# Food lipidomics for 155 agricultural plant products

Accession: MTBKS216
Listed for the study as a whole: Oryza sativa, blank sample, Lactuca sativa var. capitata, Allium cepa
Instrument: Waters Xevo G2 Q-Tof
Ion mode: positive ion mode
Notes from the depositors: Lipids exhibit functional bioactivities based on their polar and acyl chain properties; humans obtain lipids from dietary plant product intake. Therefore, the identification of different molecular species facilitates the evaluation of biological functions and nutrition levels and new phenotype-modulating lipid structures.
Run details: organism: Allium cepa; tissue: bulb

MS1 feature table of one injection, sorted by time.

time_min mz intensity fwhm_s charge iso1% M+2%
1.28 182.983 3.0e2 2 - - -
1.29 205.087 8.5e2 5 - - -
1.29 188.961 5.8e2 3 - - -
1.29 144.986 5.1e2 2 - - -
1.29 146.984 3.3e2 2 - - -
1.29 304.279 3.5e2 2 - - -
1.29 397.048 2.9e2 3 - - -
1.30 170.129 6.7e2 5 - - -
1.30 298.968 3.3e2 5 - - -
1.30 190.954 6.8e2 2 - - -
1.30 538.910 3.1e2 2 - - -
1.30 171.154 3.0e2 3 - - -
1.31 150.032 2.8e2 2 - - -
1.31 144.979 6.7e2 2 - - -
1.31 209.083 5.5e2 2 - - -
1.32 536.922 5.9e2 2 - - -
1.32 190.963 4.8e2 3 - - -
1.32 534.923 3.0e2 2 - - -
1.32 317.289 9.0e2 2 - - -
1.32 131.051 3.8e2 4 - - -
1.32 176.990 2.6e2 4 - - -
1.33 150.026 3.3e2 2 - - -
1.34 340.284 5.6e2 3 - - -
1.34 139.046 2.6e2 4 - - -
1.34 131.057 3.7e2 3 - - -
1.34 136.950 3.7e2 2 - - -
1.35 582.957 5.6e2 2 - - -
1.36 171.151 4.7e2 1 - - -
1.36 538.915 3.9e2 3 - - -
1.36 199.169 3.6e2 4 - - -
1.37 190.962 6.8e2 2 - - -
1.37 490.950 3.5e2 1 - - -
1.37 316.320 5.3e2 5 - - -
1.37 534.944 3.5e2 2 - - -
1.38 118.088 4.7e2 14 - - -
1.39 340.279 6.1e2 2 1 36 -
1.39 494.945 3.1e2 4 - - -
1.40 277.220 4.7e2 1 - - -
1.40 534.903 9.5e2 2 1 47 -
1.40 129.036 4.5e2 2 - - -
1.41 535.919 4.6e2 4 - - -
1.41 182.989 2.7e2 2 - - -
1.41 340.286 8.7e2 3 - - -
1.41 113.043 7.6e2 3 - - -
1.41 146.982 3.9e2 4 - - -
1.41 197.001 4.7e2 6 - - -
1.41 305.254 2.9e2 3 - - -
1.41 155.975 2.8e2 2 - - -
1.42 492.949 7.4e2 2 - - -
1.42 538.906 6.8e2 2 - - -
1.42 182.986 3.7e2 8 - - -
1.42 171.151 4.5e2 2 - - -
1.42 203.056 3.5e2 3 - - -
1.43 298.971 3.9e2 3 - - -
1.43 190.962 7.0e2 2 - - -
1.43 131.056 4.3e2 3 - - -
1.44 170.132 6.8e2 5 - - -
1.45 490.944 9.4e2 9 - - -
1.45 129.035 4.4e2 4 - - -
1.45 343.297 2.9e2 3 - - -
1.45 279.230 8.7e2 5 - - -
1.45 538.937 3.2e2 3 - - -
1.46 492.941 7.6e2 4 - - -
1.46 300.289 3.3e2 5 - - -
1.47 136.958 4.9e2 3 - - -
1.47 144.984 4.2e2 5 - - -
1.48 190.957 6.4e2 6 - - -
1.48 535.915 4.3e2 4 - - -
1.49 149.028 2.9e2 9 - - -
1.49 139.049 2.8e2 4 - - -
1.51 299.271 4.3e2 4 - - -
1.51 155.975 2.9e2 6 - - -
1.52 320.313 7.2e2 6 - - -
1.53 550.979 5.7e2 3 - - -
1.53 146.982 4.4e2 5 - - -
1.53 145.015 3.7e2 5 - - -
1.53 203.059 3.3e2 4 - - -
1.54 149.025 3.4e2 11 - - -
1.54 330.943 5.5e2 5 - - -
1.54 298.972 3.2e2 4 - - -
1.54 118.085 2.9e2 3 - - -
1.55 113.044 6.9e2 6 - - -
1.55 307.031 9.3e2 6 - - -
1.55 171.148 2.8e2 2 - - -
1.55 504.351 5.4e2 2 - - -
1.56 298.966 2.8e2 5 - - -
1.56 521.330 3.0e2 3 - - -
1.56 492.921 2.6e2 2 - - -
1.57 235.032 3.8e2 2 - - -
1.57 411.005 3.7e2 2 - - -
1.57 170.128 6.3e2 4 - - -
1.57 188.960 6.0e2 1 - - -
1.57 580.946 3.8e2 4 - - -
1.57 538.984 2.7e2 2 - - -
1.58 506.354 3.0e2 2 - - -
1.58 506.374 2.8e2 2 - - -
1.58 171.136 2.7e2 3 - - -
1.58 170.133 5.7e2 8 - - -
1.59 113.042 6.1e2 6 - - -
1.59 492.945 4.6e2 3 - - -
1.60 267.002 9.7e2 10 - - -
1.60 284.330 3.4e2 3 - - -
1.60 144.983 6.0e2 2 - - -
1.60 330.303 5.0e2 4 - - -
1.60 688.479 2.8e2 3 - - -
1.60 118.085 2.7e2 6 - - -
1.61 144.987 3.6e2 6 - - -
1.62 129.103 4.5e2 2 - - -
1.62 207.161 2.8e2 2 - - -
1.63 306.282 7.4e2 4 - - -
1.63 188.961 6.1e2 2 - - -
1.63 145.014 4.2e2 4 - - -
1.64 131.054 7.4e2 3 - - -
1.64 203.056 3.4e2 3 - - -
1.64 522.352 2.6e2 5 - - -
1.65 289.252 7.4e2 4 - - -
1.66 306.278 9.7e2 3 1 26 -
1.67 171.147 5.7e2 5 - - -
1.67 582.953 4.0e2 3 - - -
1.68 298.974 3.9e2 6 - - -
1.68 688.505 3.4e2 7 - - -
1.68 149.030 3.1e2 4 - - -
1.68 149.022 2.9e2 8 - - -
1.69 302.302 4.1e2 4 - - -
1.69 129.039 3.8e2 2 - - -
1.69 369.325 3.0e2 5 - - -
1.70 326.383 5.1e2 4 - - -
1.70 272.258 3.4e2 4 - - -
1.71 314.954 3.4e2 5 - - -
1.72 196.999 3.5e2 4 - - -
1.73 170.129 8.1e2 9 1 15 -
1.73 570.906 2.8e2 3 - - -
1.73 113.045 4.2e2 3 - - -
1.74 144.984 5.4e2 6 - - -
1.74 188.962 5.0e2 1 - - -
1.74 369.314 3.4e2 5 - - -
1.74 538.351 2.9e2 2 - - -
1.74 318.300 9.2e2 9 - - -
1.74 521.353 4.5e2 2 - - -
1.75 330.304 8.4e2 4 - - -
1.76 518.332 4.7e2 1 - - -
1.76 570.890 3.0e2 2 - - -
1.76 147.933 8.4e2 15 - - -
1.76 506.328 4.3e2 5 - - -
1.77 267.007 5.0e2 3 - - -
1.77 603.394 3.9e2 3 1 56 -
1.77 331.304 2.9e2 2 - - -
1.78 241.212 2.7e2 2 - - -
1.79 536.915 5.9e2 5 - - -
1.79 182.989 3.4e2 2 - - -
1.80 547.355 6.6e2 3 1 57 -
1.80 267.000 6.0e2 5 - - -
1.80 319.304 3.4e2 3 - - -
1.80 149.027 3.3e2 6 - - -
1.80 391.287 2.6e2 2 - - -
1.81 492.938 3.1e2 5 - - -
1.82 534.917 4.1e2 4 - - -
1.82 196.997 3.4e2 1 - - -
1.82 207.161 2.8e2 8 - - -
1.82 468.386 7.6e2 2 - - -
1.82 147.931 7.3e2 2 - - -
1.82 534.909 3.8e2 5 - - -
1.83 188.958 9.3e2 3 - - -
1.83 568.889 2.7e2 1 - - -
1.83 328.320 2.6e2 2 - - -
1.84 171.149 4.4e2 5 - - -
1.84 342.311 3.1e2 2 - - -
1.85 118.089 7.5e2 1 - - -
1.85 113.042 4.2e2 2 - - -
1.86 688.488 3.8e2 2 - - -
1.87 368.316 5.4e2 5 - - -
1.87 267.002 5.3e2 3 - - -
1.87 228.233 3.6e2 3 - - -
1.88 170.126 3.7e2 2 - - -
1.88 197.003 5.0e2 4 - - -
1.88 363.316 4.6e2 2 - - -
1.88 300.291 4.4e2 4 - - -
1.88 199.174 4.2e2 7 - - -
1.88 416.378 2.9e2 3 - - -
1.90 170.129 9.1e2 3 - - -
1.90 129.104 2.7e2 3 - - -
1.90 146.981 3.5e2 5 - - -
1.91 144.984 5.1e2 5 - - -
1.91 454.291 7.6e2 4 - - -
1.92 190.959 8.8e2 18 - - -
1.92 113.043 4.1e2 2 - - -
1.92 255.229 5.4e2 3 - - -
1.93 149.022 3.7e2 2 - - -
1.93 199.170 3.1e2 2 - - -
1.94 188.959 9.0e2 17 - - -
1.94 149.014 6.0e2 2 - - -
1.94 455.294 3.3e2 3 - - -
1.94 149.932 9.3e2 17 - - -
1.95 523.339 5.3e2 2 - - -
1.95 199.181 4.3e2 1 - - -
1.95 169.087 2.8e2 3 - - -
1.95 300.283 4.3e2 3 - - -
1.95 149.027 5.3e2 2 - - -
1.95 167.036 2.6e2 3 - - -
1.96 267.000 5.0e2 2 - - -
1.96 523.369 4.3e2 3 - - -
1.96 425.280 3.6e2 3 - - -
1.96 153.128 2.7e2 8 - - -
1.97 353.268 7.0e2 2 - - -
1.97 118.092 3.0e2 2 - - -
1.98 428.370 9.1e2 4 1 42 -
1.99 642.512 2.9e2 4 - - -
1.99 523.356 8.8e2 7 - - -
1.99 378.361 3.1e2 1 - - -
2.00 598.482 5.9e2 3 - - -
2.00 118.084 4.4e2 1 - - -
2.00 422.379 4.4e2 2 - - -
2.00 416.373 3.7e2 2 - - -
2.00 196.998 3.2e2 2 - - -
2.00 326.305 8.4e2 5 - - -
2.00 502.342 3.6e2 2 - - -
2.01 188.957 5.9e2 7 - - -
2.01 291.267 4.4e2 1 - - -
2.01 289.251 2.7e2 2 - - -
2.01 554.459 7.7e2 4 - - -
2.01 170.129 7.2e2 6 - - -
2.01 199.172 3.4e2 2 - - -
2.01 327.311 3.4e2 3 - - -
2.02 523.362 8.3e2 3 - - -
2.02 144.985 3.9e2 4 - - -
2.02 326.293 3.3e2 4 - - -
2.04 372.344 5.4e2 4 - - -
2.06 324.286 6.2e2 2 - - -
2.06 241.204 3.0e2 2 - - -
2.06 357.306 2.7e2 4 - - -
2.07 522.371 6.0e2 2 - - -
2.07 171.153 3.8e2 2 - - -
2.08 149.027 4.8e2 2 - - -
2.08 688.487 3.2e2 5 - - -
2.08 139.040 2.6e2 2 - - -
2.08 139.046 2.9e2 5 - - -
2.08 712.474 2.7e2 2 - - -
2.09 324.290 3.7e2 2 - - -
2.09 129.104 2.7e2 5 - - -
2.10 170.123 3.1e2 4 - - -
2.10 190.955 5.8e2 5 - - -
2.11 391.287 4.0e2 1 - - -
2.11 358.372 3.2e2 2 - - -
2.12 170.128 6.3e2 11 - - -
2.12 179.068 3.9e2 4 - - -
2.12 107.072 2.8e2 4 - - -
2.14 149.027 2.9e2 4 - - -
2.15 624.431 9.1e2 2 - - -
2.15 383.314 8.1e2 3 - - -
2.15 588.384 6.2e2 4 - - -
2.15 567.284 6.0e2 5 - - -
2.15 149.936 4.8e2 6 - - -
2.15 149.021 4.5e2 3 - - -
2.15 1132.742 2.7e2 4 - - -
2.19 171.149 5.2e2 5 - - -
2.21 190.960 5.0e2 5 - - -
2.21 179.073 3.0e2 6 - - -
2.22 118.086 7.9e2 2 - - -
2.22 264.238 3.2e2 4 - - -
2.24 712.484 4.1e2 8 - - -
2.24 207.162 3.2e2 7 - - -
2.24 199.168 3.5e2 5 - - -
2.24 815.549 3.4e2 4 - - -
2.27 377.266 8.9e2 6 - - -
2.27 245.227 4.8e2 4 - - -
2.27 688.485 4.2e2 9 - - -
2.29 540.448 3.1e2 7 - - -
2.31 300.290 5.7e2 6 - - -
2.31 650.434 2.7e2 7 - - -
2.31 169.087 2.7e2 5 - - -
2.32 129.101 4.1e2 4 - - -
2.32 171.149 2.9e2 4 - - -
2.33 496.425 3.8e2 2 - - -
2.33 171.154 3.0e2 3 - - -
2.33 712.499 3.0e2 3 - - -
2.33 812.544 3.1e2 5 - - -
2.34 568.384 4.7e2 4 - - -
2.34 171.141 3.9e2 2 - - -
2.34 427.304 3.2e2 7 - - -
2.35 149.931 7.7e2 10 - - -
2.35 522.352 3.3e2 2 - - -
2.35 144.983 4.4e2 7 - - -
2.36 300.291 4.6e2 2 - - -
2.36 452.402 3.8e2 2 - - -
2.36 188.959 9.3e2 4 - - -
2.36 688.456 4.0e2 1 - - -
2.36 676.447 3.7e2 2 - - -
2.37 344.319 3.1e2 2 - - -
2.38 190.959 7.1e2 11 - - -
2.39 581.394 3.5e2 4 - - -
2.40 327.310 6.3e2 2 - - -
2.40 285.217 4.8e2 5 - - -
2.40 199.169 3.4e2 4 - - -
2.41 688.475 4.0e2 2 - - -
2.41 710.459 3.5e2 2 - - -
2.42 408.359 2.8e2 2 - - -
2.42 372.345 6.6e2 3 - - -
2.43 149.022 7.4e2 2 - - -
2.43 371.102 3.6e2 2 - - -
2.43 391.335 3.2e2 2 - - -
2.45 188.957 9.0e2 9 - - -
2.45 147.933 8.0e2 3 - - -
2.45 391.278 5.0e2 2 - - -
2.45 344.316 3.1e2 3 - - -
2.46 834.597 7.1e2 3 1 61 -
2.46 691.517 4.8e2 1 - - -
2.46 714.489 4.0e2 2 - - -
2.46 812.534 4.3e2 2 - - -
2.46 834.557 3.7e2 2 - - -
2.46 155.109 3.2e2 2 - - -
2.47 398.364 8.6e2 2 - - -
2.47 282.279 7.2e2 2 - - -
2.47 149.026 2.9e2 2 - - -
2.47 712.486 2.6e2 2 - - -
2.47 371.110 2.6e2 2 - - -
2.47 688.501 5.4e2 4 - - -
2.47 188.965 4.6e2 2 - - -
2.48 190.957 8.5e2 14 - - -
2.48 353.265 8.0e2 3 1 34 -
2.48 118.086 3.5e2 3 - - -
2.49 313.277 7.7e2 2 - - -
2.49 583.419 5.7e2 1 - - -
2.49 374.364 4.2e2 1 - - -
2.49 354.334 3.3e2 2 - - -
2.49 282.277 7.2e2 2 - - -
2.49 710.475 3.1e2 2 - - -
2.49 834.574 6.5e2 3 - - -
2.50 147.931 9.7e2 3 - - -
2.50 199.173 4.1e2 1 - - -
2.50 1158.333 3.9e2 3 - - -
2.51 144.979 4.5e2 3 - - -
2.51 241.203 3.4e2 3 - - -
2.51 834.590 4.7e2 3 - - -
2.51 1158.685 2.9e2 3 - - -
2.52 190.966 3.5e2 2 - - -
2.52 300.294 3.1e2 4 - - -
2.52 1157.993 2.7e2 3 - - -
2.52 432.364 3.1e2 3 - - -
2.53 714.506 5.0e2 3 - - -
2.53 171.149 4.2e2 4 - - -
2.53 144.985 3.1e2 3 - - -
2.54 567.386 5.6e2 2 - - -
2.54 401.380 4.7e2 3 - - -
2.54 689.482 4.6e2 1 - - -
2.54 328.319 2.7e2 2 - - -
2.54 357.288 2.6e2 2 - - -
2.55 171.146 3.0e2 3 - - -
2.55 602.429 6.5e2 2 - - -
2.56 300.294 3.6e2 3 - - -
2.56 241.207 2.7e2 2 - - -
2.56 688.483 7.1e2 1 - - -
2.56 271.275 6.7e2 4 - - -
2.57 594.412 4.8e2 4 1 22 -
2.58 379.282 7.6e2 2 1 24 -
2.58 601.397 6.5e2 2 - - -
2.58 424.373 4.1e2 2 - - -
2.58 339.294 3.1e2 4 - - -
2.58 690.501 3.0e2 3 - - -
2.59 567.383 6.6e2 3 - - -
2.59 207.154 2.7e2 2 - - -
2.61 300.289 4.4e2 1 - - -
2.61 241.200 2.9e2 3 - - -
2.62 129.107 4.1e2 2 - - -
2.62 118.087 3.8e2 16 - - -
2.62 714.503 3.1e2 2 - - -
2.63 601.420 4.1e2 3 - - -
2.64 695.461 3.1e2 2 - - -
2.64 391.280 2.7e2 2 - - -
2.64 600.388 5.2e2 3 - - -
2.64 139.047 2.7e2 2 - - -
2.66 170.128 6.9e2 11 - - -
2.66 271.274 6.3e2 6 - - -
2.66 170.132 5.2e2 4 - - -
2.66 671.458 3.0e2 2 - - -
2.66 209.152 3.6e2 3 - - -
2.66 710.473 3.1e2 4 - - -
2.67 149.025 6.2e2 7 - - -
2.67 144.984 4.0e2 5 - - -
2.69 226.180 3.1e2 1 - - -
2.70 690.500 6.1e2 1 - - -
2.70 144.987 3.3e2 2 - - -
2.70 127.113 2.7e2 2 - - -
2.70 193.160 7.1e2 2 - - -
2.70 211.174 3.9e2 3 - - -
2.71 175.148 3.6e2 3 - - -
2.71 688.483 7.2e2 7 - - -
2.72 144.984 2.6e2 4 - - -
2.73 600.415 8.0e2 2 - - -
2.73 401.368 3.4e2 2 - - -
2.74 601.408 6.1e2 2 - - -
2.74 149.024 4.2e2 4 - - -
2.74 600.425 6.4e2 4 - - -
2.75 401.377 3.8e2 2 - - -
2.75 394.321 4.1e2 2 - - -
2.75 129.104 3.7e2 2 - - -
2.76 814.557 5.6e2 2 - - -
2.77 412.350 3.8e2 2 - - -
2.77 144.979 2.7e2 3 - - -
2.78 396.349 4.7e2 3 - - -
2.79 271.273 2.9e2 4 - - -
